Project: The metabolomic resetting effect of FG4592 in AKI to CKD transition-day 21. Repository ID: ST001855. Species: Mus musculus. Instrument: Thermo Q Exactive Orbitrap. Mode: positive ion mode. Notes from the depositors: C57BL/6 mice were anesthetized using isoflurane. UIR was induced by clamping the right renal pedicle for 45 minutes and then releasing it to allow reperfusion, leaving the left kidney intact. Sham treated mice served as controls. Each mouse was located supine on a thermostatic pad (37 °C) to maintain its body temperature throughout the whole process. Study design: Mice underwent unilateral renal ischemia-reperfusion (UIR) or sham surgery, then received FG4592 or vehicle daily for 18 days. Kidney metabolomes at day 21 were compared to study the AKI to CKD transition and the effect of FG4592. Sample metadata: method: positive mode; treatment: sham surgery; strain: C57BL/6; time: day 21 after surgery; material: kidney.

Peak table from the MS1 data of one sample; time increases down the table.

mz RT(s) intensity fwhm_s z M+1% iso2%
122.1 326 4.0e5 16 - - -
146.1 326 3.8e5 21 - - -
245.2 326 2.8e5 17 - - -
125.1 326 2.6e5 27 - - -
153.0 327 2.1e6 9 1 13 -
155.0 327 1.9e6 6 1 18 -
199.2 327 1.7e6 15 - - -
126.1 327 8.3e5 6 - - -
310.2 327 7.2e5 15 - - -
229.2 327 4.8e5 6 - - -
163.0 327 2.1e5 39 - - -
151.1 329 6.7e5 6 - - -
172.1 329 3.2e5 9 - - -
195.1 329 2.8e5 20 - - -
285.1 330 3.4e6 6 1 9 -
298.1 330 2.4e6 6 1 11 -
145.0 330 1.6e6 24 - - -
177.1 330 1.3e6 9 1 6 10
166.1 330 1.1e6 8 - - -
388.2 330 4.8e5 4 - - -
211.1 330 2.4e5 30 - - -
153.0 332 1.5e6 9 1 17 -
190.0 332 8.9e5 11 1 13 -
171.1 333 1.9e6 6 - - -
326.2 333 5.4e5 6 - - -
111.0 333 5.2e5 33 - - -
90.5 333 4.8e5 24 - - -
119.1 333 4.4e5 39 - - -
282.1 333 3.9e5 6 - - -
199.1 333 2.3e5 27 - - -
194.1 335 2.0e6 9 1 4 -
136.1 335 7.3e5 6 - - -
217.2 335 6.6e5 15 - - -
158.1 335 5.4e5 8 1 19 -
138.1 335 5.1e5 9 - - -
156.1 335 4.7e5 38 - - -
208.1 335 4.1e5 12 - - -
146.1 335 3.7e5 25 - - -
187.1 335 3.3e5 26 - - -
206.1 335 3.1e5 8 1 24 -
